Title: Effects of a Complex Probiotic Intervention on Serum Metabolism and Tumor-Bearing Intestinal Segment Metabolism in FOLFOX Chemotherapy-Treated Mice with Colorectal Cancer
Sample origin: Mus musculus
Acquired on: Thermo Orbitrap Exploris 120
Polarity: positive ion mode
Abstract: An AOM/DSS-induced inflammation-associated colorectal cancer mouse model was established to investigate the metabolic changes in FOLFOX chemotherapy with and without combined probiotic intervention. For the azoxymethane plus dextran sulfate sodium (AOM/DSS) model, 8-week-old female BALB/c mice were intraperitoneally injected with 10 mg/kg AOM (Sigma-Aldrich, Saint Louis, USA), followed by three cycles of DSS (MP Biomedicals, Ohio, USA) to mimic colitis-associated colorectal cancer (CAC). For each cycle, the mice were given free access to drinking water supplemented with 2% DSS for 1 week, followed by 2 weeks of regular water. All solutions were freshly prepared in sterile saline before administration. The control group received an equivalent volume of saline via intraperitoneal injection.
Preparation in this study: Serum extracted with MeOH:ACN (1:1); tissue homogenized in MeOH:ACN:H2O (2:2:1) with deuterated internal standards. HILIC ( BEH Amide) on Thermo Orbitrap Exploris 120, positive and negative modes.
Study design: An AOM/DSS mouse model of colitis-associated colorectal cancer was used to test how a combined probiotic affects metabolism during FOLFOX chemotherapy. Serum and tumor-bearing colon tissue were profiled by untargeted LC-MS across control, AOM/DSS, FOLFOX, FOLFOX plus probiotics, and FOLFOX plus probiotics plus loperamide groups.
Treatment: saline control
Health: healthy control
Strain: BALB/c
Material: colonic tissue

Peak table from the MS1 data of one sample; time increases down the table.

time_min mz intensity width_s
4.61 347.074 4.8e5 7
4.61 208.118 3.0e5 46
4.61 234.087 2.5e5 5
4.61 455.155 2.3e5 7
4.62 184.081 2.6e6 8
4.62 394.087 4.7e5 5
4.62 325.092 3.8e5 6
4.62 796.225 2.6e5 5
4.62 499.973 2.5e5 7
4.62 227.223 1.7e5 51
4.62 456.260 1.5e5 14
4.63 98.985 3.6e5 7
4.63 352.064 3.3e5 9
4.63 305.186 3.3e5 35
4.63 521.970 3.1e5 8
4.63 423.991 2.5e5 8
4.63 585.073 2.4e5 4
4.63 563.924 1.7e5 9
4.63 507.072 1.5e5 5
4.64 222.029 1.5e6 8
4.64 864.111 5.4e5 2
4.64 487.099 5.2e5 6
4.64 887.455 4.7e5 3
4.64 363.999 4.6e5 11
4.64 389.120 4.3e5 5
4.64 427.107 3.4e5 4
4.64 418.005 1.6e5 11
4.65 185.071 1.8e6 7
4.65 340.028 1.7e6 10
4.65 342.016 1.1e6 7
4.65 125.000 6.3e5 7
4.65 304.032 6.3e5 9
4.65 86.096 4.8e5 9
4.65 366.053 3.9e5 7
4.65 304.098 3.0e5 7
4.65 300.984 1.7e5 17
4.65 284.032 1.5e5 7
4.65 639.320 1.5e5 9
4.65 515.951 1.5e5 7
4.66 286.087 2.1e6 8
4.66 326.014 8.5e5 9
4.66 341.988 4.4e5 8
4.66 443.965 3.3e5 9
4.66 334.054 2.4e5 10
4.66 382.075 2.3e5 7
4.66 439.965 2.1e5 7
4.66 249.108 2.1e5 40
4.66 537.941 1.4e5 8
4.67 345.078 6.6e5 5
4.67 207.058 2.8e5 8
4.67 357.934 2.2e5 18
4.67 421.983 1.9e5 8
4.67 341.003 1.9e5 5
4.68 414.884 2.1e5 15
4.69 375.224 5.1e5 3
4.69 430.862 1.6e5 15
4.69 184.131 1.5e5 7
4.71 437.261 2.1e6 3
4.71 184.046 2.7e5 4
4.71 275.934 2.0e5 42
4.72 478.769 4.0e5 5
4.72 203.007 1.8e5 48
4.73 380.858 3.1e5 31
4.74 484.277 2.4e6 3
4.75 259.957 1.5e5 43
4.76 262.907 4.6e5 36
4.76 396.832 2.0e5 30
4.77 226.180 3.4e5 77
4.77 315.080 3.0e5 29
4.77 300.683 2.2e5 4
4.79 152.071 4.9e5 96
4.79 480.778 3.6e5 3
4.79 263.053 3.0e5 6
4.79 218.984 2.2e5 49
4.80 346.009 3.3e5 10
4.81 328.695 4.8e5 3
4.81 278.881 3.7e5 35
4.81 197.101 2.8e5 13
4.82 139.050 2.4e5 34
4.84 189.135 6.5e5 24
4.84 176.116 4.9e5 21
4.85 158.092 8.5e5 19
4.87 301.152 2.5e5 3
4.88 84.081 2.3e5 37
4.88 364.203 1.8e5 3
4.88 169.095 1.6e5 6
4.89 130.086 5.7e5 18
4.89 133.097 5.4e5 17
4.89 261.181 3.8e5 3
4.89 154.074 3.2e5 30
4.89 110.071 3.0e5 32
4.89 325.160 3.0e5 7
4.89 115.086 1.8e5 34
4.90 99.055 1.8e5 40
4.91 189.160 2.6e6 9
4.91 260.197 2.3e6 4
4.94 240.111 4.7e5 4
4.96 119.118 1.8e5 5
4.97 161.128 1.2e6 4
4.97 157.080 3.7e5 31
4.97 341.218 2.2e5 8
4.97 144.102 1.5e5 5
4.98 175.110 2.1e5 6
4.98 131.081 1.6e5 37
5.00 228.134 1.9e5 6
5.00 146.081 1.7e5 41
5.01 106.086 3.1e5 45
5.01 166.086 2.3e5 96
5.02 83.060 2.8e6 78
5.02 149.023 1.9e5 94
5.04 179.128 1.8e5 5
5.05 357.250 2.3e6 5
5.07 208.156 3.3e5 12
5.07 175.143 3.3e5 9
5.08 243.158 3.7e5 4
5.09 122.081 1.1e6 42
5.09 104.070 5.4e5 38
5.10 188.176 2.6e6 30
5.10 369.250 1.3e6 5
5.10 244.191 2.0e5 35
5.10 212.164 1.8e5 71
5.10 222.001 1.8e5 46
5.10 185.128 1.5e5 9
5.11 316.866 2.1e5 34
5.14 288.253 3.0e5 50
5.14 290.269 1.8e5 85
5.14 92.071 1.6e5 37
5.15 151.625 1.3e6 6
5.15 228.196 5.0e5 40
5.15 300.892 2.9e5 33
5.15 123.055 2.2e5 39
5.16 114.066 2.6e6 63
5.16 74.060 4.0e5 38
5.16 126.055 2.4e5 43
5.17 179.118 4.1e5 87
5.17 165.102 2.4e5 87
5.17 616.177 2.4e5 10
5.20 142.948 8.1e5 37
5.20 158.922 4.5e5 39
5.20 125.107 2.7e5 38
5.21 97.076 1.4e6 41
5.21 220.925 4.5e5 20
5.21 219.174 2.2e5 10
5.24 144.982 1.2e6 55
5.24 164.930 3.7e5 39
5.24 137.107 2.8e5 31
5.24 236.899 2.5e5 17
5.24 191.154 1.7e5 16
5.25 72.081 5.7e5 51
5.25 180.904 2.9e5 32
5.25 165.138 2.4e5 20
5.26 89.107 4.4e5 41
5.26 120.081 4.2e5 24
5.26 151.123 2.0e5 22
5.28 177.138 2.6e5 21
5.34 146.165 4.0e5 23
5.44 130.159 9.6e5 14
5.45 338.884 1.9e5 29
5.46 260.212 2.1e5 18
5.46 322.910 2.0e5 27
5.47 246.196 1.6e5 22
5.65 74.096 1.8e6 16
5.70 83.060 1.9e6 15
5.72 74.096 2.5e6 5
5.89 102.128 1.3e6 5
5.89 139.915 7.9e5 21
